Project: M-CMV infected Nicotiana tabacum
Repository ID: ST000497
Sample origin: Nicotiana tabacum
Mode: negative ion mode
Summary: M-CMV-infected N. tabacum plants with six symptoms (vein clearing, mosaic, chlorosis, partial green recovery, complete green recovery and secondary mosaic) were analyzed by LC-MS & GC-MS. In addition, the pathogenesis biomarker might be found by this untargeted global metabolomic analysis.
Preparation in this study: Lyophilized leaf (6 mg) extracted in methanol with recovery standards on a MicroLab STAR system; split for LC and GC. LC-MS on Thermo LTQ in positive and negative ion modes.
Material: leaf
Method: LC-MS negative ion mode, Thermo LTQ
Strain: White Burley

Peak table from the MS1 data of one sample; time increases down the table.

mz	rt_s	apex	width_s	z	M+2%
717.0	39	4.4e3	3	-	-
911.6	39	4.3e3	3	-	-
688.6	39	4.3e3	5	-	-
828.8	39	4.2e3	5	-	-
804.5	39	4.1e3	3	-	-
789.6	39	3.8e3	3	-	-
994.3	39	3.8e3	2	-	-
834.8	39	3.7e3	5	-	-
889.6	39	3.6e3	2	-	-
998.6	39	3.5e3	3	-	-
936.9	39	3.5e3	3	-	-
906.3	39	3.4e3	2	-	-
651.0	39	2.9e3	2	-	-
974.8	39	2.8e3	2	-	-
927.6	39	2.8e3	3	-	-
856.0	40	5.5e3	3	-	-
757.6	40	5.4e3	3	-	-
598.2	40	4.0e3	3	-	-
723.5	40	3.9e3	6	-	-
928.9	40	3.9e3	2	-	-
916.0	40	3.5e3	3	-	-
913.6	40	3.5e3	2	-	-
787.7	40	3.4e3	2	-	-
988.8	40	3.3e3	2	-	-
594.0	40	3.1e3	2	-	-
806.5	40	3.0e3	3	-	-
545.0	40	2.9e3	4	-	-
841.6	40	2.6e3	4	-	-
543.1	40	5.8e3	5	-	-
441.9	40	5.7e3	8	-	-
291.3	40	5.2e3	3	-	-
449.1	40	5.1e3	2	-	-
590.3	40	4.8e3	2	-	-
556.0	40	4.7e3	4	-	-
629.2	40	4.4e3	3	-	-
848.7	40	4.3e3	3	-	-
733.0	40	4.2e3	3	-	-
182.1	40	4.1e3	3	-	-
956.4	40	4.1e3	2	-	-
896.8	40	3.9e3	2	-	-
950.5	40	3.5e3	5	-	-
785.9	40	3.4e3	3	-	-
921.7	40	3.1e3	4	-	-
529.9	40	2.9e3	4	-	-
940.8	40	2.6e3	3	-	-
980.3	40	2.0e3	2	-	-
148.1	41	5.2e3	5	-	-
343.0	41	4.7e3	3	-	-
734.0	41	4.5e3	5	-	-
344.1	41	4.2e3	3	-	-
643.9	41	3.6e3	2	-	-
94.1	41	3.4e3	4	-	-
707.0	41	3.2e3	3	-	-
555.0	41	2.8e3	4	-	-
825.9	41	2.8e3	4	-	-
240.1	41	2.6e3	8	-	-
348.2	41	5.3e3	2	-	-
394.0	41	5.2e3	7	-	-
319.9	41	4.4e3	7	-	-
817.9	41	4.2e3	3	-	-
627.8	41	3.7e3	2	-	-
85.0	41	3.7e3	3	-	-
623.0	41	3.6e3	3	-	-
621.0	41	3.5e3	4	-	-
174.3	41	3.3e3	4	-	-
714.9	41	3.3e3	4	-	-
607.4	41	3.2e3	4	-	-
650.1	41	3.1e3	3	-	-
753.2	41	3.0e3	4	-	-
313.1	41	2.8e3	6	-	-
852.0	41	2.5e3	3	-	-
381.9	42	4.4e3	3	-	-
390.2	42	3.7e3	3	-	-
583.7	42	3.7e3	7	-	-
668.1	42	3.3e3	2	-	-
535.0	42	2.9e3	4	-	-
630.8	42	2.7e3	4	-	-
458.9	42	2.2e3	6	-	-
620.1	42	1.7e3	3	-	-
491.1	42	5.7e3	2	-	-
503.3	42	4.5e3	3	-	-
507.1	42	4.5e3	3	-	-
321.1	42	4.4e3	4	-	-
144.1	42	4.3e3	4	-	-
544.0	42	3.9e3	5	-	-
276.9	42	3.9e3	7	-	-
569.1	42	3.6e3	3	-	-
465.6	42	3.5e3	2	-	-
701.9	42	2.4e3	3	-	-
662.9	42	2.4e3	3	-	-
139.0	42	2.3e3	22	-	-
667.1	42	2.1e3	3	-	-
170.1	42	1.6e3	9	-	-
435.1	42	5.2e3	2	-	-
150.1	42	4.4e3	10	-	-
505.6	42	3.2e3	5	-	-
496.9	42	2.5e3	6	-	-
551.0	42	2.3e3	5	-	-
141.0	42	2.2e3	4	-	-
428.9	42	1.8e3	4	-	-
280.9	43	3.9e3	5	-	-
351.0	43	3.2e3	4	-	-
202.0	43	3.0e3	5	-	-
484.0	43	2.7e3	2	-	-
549.0	43	2.1e3	3	-	-
560.2	43	2.0e3	3	-	-
523.4	43	2.0e3	2	-	-
586.8	43	2.0e3	5	-	-
464.8	43	1.8e3	3	-	-
632.2	43	1.5e3	4	-	-
458.1	43	1.5e3	6	-	-
300.8	43	4.0e3	7	-	-
256.9	43	4.0e3	5	-	-
520.2	43	3.9e3	5	-	-
498.3	43	3.9e3	3	-	-
340.1	43	3.8e3	2	-	-
190.2	43	3.8e3	3	-	-
423.0	43	3.7e3	5	-	-
196.1	43	3.5e3	2	-	-
362.1	43	3.4e3	4	-	-
478.9	43	3.4e3	5	-	-
338.9	43	2.9e3	3	-	-
356.9	43	2.9e3	6	-	-
334.2	43	2.5e3	5	-	-
485.9	43	2.3e3	3	-	-
597.1	43	2.2e3	2	-	-
617.0	43	2.0e3	4	-	-
546.8	43	2.0e3	5	-	-
346.1	43	1.9e3	5	-	-
580.2	43	1.7e3	4	-	-
310.0	43	1.7e3	5	-	-
669.1	43	1.7e3	3	-	-
539.1	43	1.6e3	6	-	-
673.2	43	1.6e3	5	-	-
611.8	43	1.3e3	2	-	-
153.0	44	5.9e3	4	-	-
120.0	44	5.0e3	19	-	-
194.1	44	3.5e3	4	-	-
256.3	44	3.5e3	10	-	-
502.1	44	2.9e3	5	-	-
80.3	44	2.8e3	4	-	-
361.8	44	2.6e3	5	-	-
418.2	44	2.5e3	4	-	-
577.3	44	2.4e3	3	-	-
599.2	44	2.3e3	6	-	-
487.9	44	2.2e3	3	-	-
338.0	44	2.1e3	6	-	-
431.0	44	2.0e3	3	-	-
430.1	44	1.9e3	3	-	-
522.2	44	1.8e3	6	-	-
487.0	44	1.8e3	4	-	-
474.1	44	1.8e3	5	-	-
483.2	44	1.7e3	5	-	-
198.1	44	1.6e3	5	-	-
445.3	44	1.5e3	6	-	-
354.1	44	5.7e3	3	-	-
155.1	44	3.6e3	6	-	-
393.1	44	3.0e3	5	-	-
457.1	44	2.4e3	5	-	-
541.2	44	2.4e3	3	-	-
282.5	44	2.4e3	4	-	-
779.4	44	2.3e3	3	-	-
551.9	44	2.3e3	4	-	-
400.1	44	2.2e3	6	-	-
631.2	44	2.1e3	3	-	-
313.9	44	2.0e3	4	-	-
468.8	44	1.9e3	5	-	-
582.3	44	1.7e3	4	-	-
140.0	44	1.3e3	4	-	-
172.1	45	4.2e3	2	-	-
274.5	45	2.6e3	5	-	-
489.1	45	2.4e3	2	-	-
536.9	45	2.3e3	6	-	-
413.8	45	2.1e3	3	-	-
573.2	45	1.9e3	2	-	-
646.2	45	1.9e3	3	-	-
407.9	45	1.8e3	3	-	-
603.6	45	1.6e3	3	-	-
594.0	45	1.5e3	2	-	-
506.0	45	1.5e3	4	-	-
686.1	45	1.2e3	4	-	-
497.5	45	1.2e3	4	-	-
507.9	45	1.2e3	4	-	-
132.2	45	5.5e3	9	-	-
177.0	45	5.1e3	15	-	-
552.2	45	4.8e3	4	-	-
451.2	45	4.8e3	3	-	-
553.0	45	4.4e3	3	-	-
439.1	45	3.5e3	7	-	-
831.1	45	3.3e3	3	-	-
478.1	45	3.2e3	5	-	-
640.3	45	3.0e3	3	1	-
634.5	45	2.7e3	3	-	-
492.1	45	2.6e3	5	-	-
290.2	45	2.5e3	4	-	-
452.2	45	2.4e3	4	-	-
494.0	45	2.2e3	3	-	-
408.5	45	2.1e3	5	-	-
176.0	45	1.9e3	4	-	-
459.3	45	1.8e3	3	-	-
